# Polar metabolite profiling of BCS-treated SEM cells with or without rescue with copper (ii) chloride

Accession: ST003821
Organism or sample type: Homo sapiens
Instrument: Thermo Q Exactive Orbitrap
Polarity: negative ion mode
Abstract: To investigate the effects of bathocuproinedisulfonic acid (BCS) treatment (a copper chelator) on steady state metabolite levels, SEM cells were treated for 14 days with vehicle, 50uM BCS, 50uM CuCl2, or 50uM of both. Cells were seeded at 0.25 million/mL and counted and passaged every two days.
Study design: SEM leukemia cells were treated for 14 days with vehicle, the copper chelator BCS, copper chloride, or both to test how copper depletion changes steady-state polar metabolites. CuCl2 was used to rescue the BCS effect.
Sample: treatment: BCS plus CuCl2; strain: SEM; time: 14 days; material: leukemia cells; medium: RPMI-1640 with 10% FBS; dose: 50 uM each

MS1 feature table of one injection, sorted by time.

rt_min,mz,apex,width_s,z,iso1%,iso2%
18.36,82.975,4.6e5,4,-,-,-
18.36,200.957,3.0e5,18,-,-,-
18.36,145.123,1.4e5,4,-,-,-
18.38,162.953,7.9e5,12,-,-,-
18.41,478.857,2.9e5,13,-,-,-
18.41,150.962,1.8e5,7,-,-,-
18.41,250.145,1.4e5,4,-,-,-
18.41,310.878,1.3e5,11,-,-,-
18.41,474.848,1.1e5,4,-,-,-
18.43,825.063,4.8e5,17,-,-,-
18.43,162.904,4.5e5,7,-,-,-
18.43,124.972,4.1e5,22,-,-,-
18.43,334.880,3.6e5,7,-,-,-
18.43,372.894,3.3e5,33,-,-,-
18.43,246.930,1.5e5,10,-,-,-
18.43,456.835,1.2e5,4,-,-,-
18.45,335.055,1.5e5,12,-,-,-
18.46,164.964,1.3e6,29,-,-,-
18.46,82.975,7.6e5,6,-,-,-
18.46,313.918,6.8e5,23,-,-,-
18.46,182.989,6.5e5,32,-,-,-
18.46,91.639,5.1e5,7,-,-,-
18.46,580.313,4.8e5,17,-,-,-
18.46,229.024,4.0e5,20,-,-,-
18.46,76.200,2.1e5,7,-,-,-
18.46,70.313,1.8e5,6,-,-,-
18.46,223.029,1.7e5,4,-,-,-
18.46,83.726,1.4e5,7,-,-,-
18.46,376.886,1.1e5,15,-,-,-
18.48,400.661,1.5e5,18,-,-,-
18.48,388.887,1.2e5,6,-,-,-
18.48,343.897,1.1e6,20,-,-,-
18.48,732.095,9.9e5,17,-,-,-
18.48,162.966,8.5e5,25,-,-,-
18.48,228.943,7.5e5,22,-,-,-
18.48,163.015,5.2e5,19,-,-,-
18.48,489.853,3.9e5,16,-,-,-
18.48,156.955,3.6e5,19,-,-,-
18.48,228.838,3.5e5,8,-,-,-
18.48,79.865,3.2e5,6,-,-,-
18.48,860.387,3.2e5,10,-,-,-
18.48,454.352,3.2e5,12,2,40,-
18.48,386.881,3.0e5,18,-,-,-
18.48,232.925,2.8e5,7,-,-,-
18.48,555.827,2.6e5,12,-,-,-
18.48,352.863,2.6e5,19,-,-,-
18.48,646.790,2.4e5,13,-,-,-
18.48,374.889,2.1e5,12,-,-,-
18.48,419.867,2.1e5,4,-,-,-
18.48,100.219,1.9e5,18,-,-,-
18.48,82.087,1.8e5,7,-,-,-
18.48,392.855,1.8e5,8,-,-,-
18.48,281.249,1.7e5,15,-,-,-
18.48,349.390,1.5e5,9,-,-,-
18.48,375.869,1.1e5,6,-,-,-
18.51,295.907,2.0e6,22,-,-,-
18.51,908.711,1.8e6,17,-,-,-
18.51,190.955,1.3e6,23,-,-,-
18.51,666.282,1.1e6,13,1,15,-
18.51,950.694,9.6e5,16,-,-,-
18.51,228.920,9.5e5,25,-,-,-
18.51,754.088,9.1e5,22,-,-,-
18.51,296.920,8.9e5,22,-,-,-
18.51,162.953,8.9e5,12,-,-,-
18.51,683.444,6.7e5,13,-,-,-
18.51,970.689,6.4e5,20,-,-,-
18.51,508.836,6.3e5,22,-,-,-
18.51,480.853,5.7e5,17,-,-,-
18.51,162.905,5.2e5,20,-,-,-
18.51,866.724,5.1e5,7,-,-,-
18.51,696.775,4.8e5,10,-,-,-
18.51,303.909,4.8e5,6,-,-,-
18.51,408.884,4.3e5,8,-,-,-
18.51,838.397,4.1e5,9,-,-,-
18.51,878.215,4.0e5,15,-,-,-
18.51,306.922,3.8e5,19,-,-,-
18.51,141.982,3.3e5,6,-,-,-
18.51,71.011,3.1e5,19,-,-,-
18.51,673.799,2.9e5,12,-,-,-
18.51,164.978,2.8e5,12,-,-,-
18.51,211.953,2.8e5,9,-,-,-
18.51,103.413,2.7e5,9,-,-,-
18.51,373.885,2.6e5,6,-,-,-
18.51,898.711,2.5e5,9,-,-,-
18.51,180.971,2.5e5,10,-,-,-
18.51,420.864,2.0e5,10,-,-,-
18.51,692.787,1.6e5,23,-,-,-
18.51,628.830,1.3e5,4,-,-,-
18.52,230.936,1.6e6,25,-,-,-
18.52,560.318,8.6e5,15,-,-,-
18.52,334.939,2.8e5,10,-,-,-
18.52,228.955,2.5e5,23,-,-,-
18.52,294.938,2.3e5,23,-,-,-
18.52,620.815,1.8e5,13,-,-,-
18.52,294.931,1.8e5,25,-,-,-
18.53,877.713,1.9e6,17,-,-,-
18.53,376.907,1.7e6,22,-,-,-
18.53,80.012,1.6e6,29,-,-,-
18.53,526.828,1.5e6,17,-,-,-
18.53,758.759,1.5e6,19,-,-,-
18.53,277.925,1.3e6,22,-,-,-
18.53,256.927,1.3e6,21,-,-,-
18.53,789.409,1.2e6,17,-,-,-
18.53,802.742,1.2e6,22,-,-,-
18.53,309.951,1.1e6,22,-,-,-
18.53,767.419,1.1e6,15,-,-,-
18.53,686.281,1.0e6,14,2,63,-
18.53,719.266,1.0e6,16,2,102,-
18.53,633.297,9.9e5,15,-,-,-
18.53,613.301,9.8e5,15,-,-,-
18.53,838.063,9.2e5,19,-,-,-
18.53,825.231,9.0e5,13,-,-,-
18.53,873.384,8.3e5,22,-,-,-
18.53,864.724,8.1e5,17,-,-,-
18.53,176.976,6.6e5,23,-,-,-
18.53,91.639,6.0e5,12,-,-,-
18.53,826.733,5.8e5,19,-,-,-
18.53,845.230,5.8e5,16,2,72,-
18.53,931.196,4.6e5,4,-,-,-
18.53,383.889,3.5e5,10,-,-,-
18.53,208.954,3.4e5,19,-,-,-
18.53,286.890,3.1e5,11,-,-,-
18.53,180.926,3.0e5,22,-,-,-
18.53,588.836,3.0e5,18,-,-,-
18.53,167.961,2.7e5,29,-,-,-
18.53,246.898,2.7e5,18,-,-,-
18.53,384.875,2.5e5,10,-,-,-
18.53,438.865,2.5e5,10,-,-,-
18.53,574.821,2.3e5,12,-,-,-
18.53,481.887,2.1e5,7,-,-,-
18.53,82.087,2.1e5,6,-,-,-
18.53,540.820,1.9e5,13,-,-,-
18.53,683.778,1.8e5,19,-,-,-
18.53,387.879,1.6e5,9,-,-,-
18.53,518.850,1.4e5,7,-,-,-
18.53,332.901,1.2e5,4,-,-,-
18.55,547.828,6.7e5,19,-,-,-
18.55,595.819,1.1e5,12,-,-,-
18.55,269.958,1.7e6,22,-,-,-
18.55,897.709,1.7e6,19,-,-,-
18.55,416.899,1.4e6,22,-,-,-
18.55,296.907,1.1e6,22,-,-,-
18.55,295.405,9.2e5,15,-,-,-
18.55,442.865,9.1e5,20,-,-,-
18.55,860.053,8.3e5,25,-,-,-
18.55,739.262,8.2e5,15,2,62,-
18.55,362.891,8.1e5,23,-,-,-
18.55,134.973,7.0e5,28,-,-,-
18.55,207.953,5.7e5,26,-,-,-
18.55,400.841,5.1e5,7,-,-,-
18.55,707.774,4.9e5,9,-,-,-
18.55,468.855,4.5e5,19,-,-,-
18.55,449.861,4.4e5,15,-,-,-
18.55,356.904,4.1e5,9,-,-,-
18.55,99.006,3.8e5,17,-,-,-
18.55,760.758,3.6e5,9,-,-,-
18.55,375.923,3.3e5,16,-,-,-
18.55,226.018,2.7e5,5,-,-,-
18.55,84.991,2.4e5,9,-,-,-
18.55,567.831,2.2e5,12,-,-,-
18.55,76.200,2.1e5,13,-,-,-
18.55,655.291,2.0e5,13,-,-,-
18.55,403.876,1.9e5,9,-,-,-
18.55,909.714,1.8e5,7,-,-,-
18.55,85.752,1.7e5,9,-,-,-
18.55,83.726,1.5e5,15,-,-,-
18.57,482.871,8.3e5,19,-,-,-
18.57,560.818,5.8e5,13,-,-,-
18.57,400.813,3.9e5,22,-,-,-
18.57,315.402,3.0e5,12,-,-,-
18.57,400.825,2.6e5,22,-,-,-
18.58,310.935,1.9e6,22,-,-,-
18.58,772.250,8.9e5,15,-,-,-
18.58,983.678,7.4e5,23,-,-,-
18.58,190.944,7.1e5,23,-,-,-
18.58,633.798,5.8e5,19,-,-,-
18.58,522.863,5.4e5,17,-,-,-
18.58,389.877,4.2e5,13,-,-,-
18.58,898.210,4.2e5,16,-,-,-
18.58,412.886,3.0e5,12,-,-,-
18.58,244.963,2.4e5,22,-,-,-
18.58,230.947,2.4e5,17,-,-,-
18.58,388.887,2.3e5,5,-,-,-
18.58,690.279,2.3e5,6,-,-,-
18.58,242.947,2.0e5,10,-,-,-
18.58,100.001,1.9e5,16,-,-,-
18.58,401.076,1.6e5,19,-,-,-
18.60,402.872,1.5e6,22,-,-,-
18.60,661.450,1.1e5,8,-,-,-
18.60,484.850,1.9e6,22,1,7,-
18.60,171.960,1.5e6,25,-,-,-
18.60,825.733,1.4e6,19,-,-,-
18.60,507.835,1.3e6,19,-,-,-
18.60,654.790,9.0e5,18,-,-,-
18.60,792.246,7.0e5,13,-,-,-
18.60,270.929,5.5e5,15,-,-,-
18.60,145.984,5.2e5,26,-,-,-
18.60,314.919,4.8e5,17,-,-,-
18.60,123.971,4.4e5,26,-,-,-
18.60,185.972,4.1e5,31,-,-,-
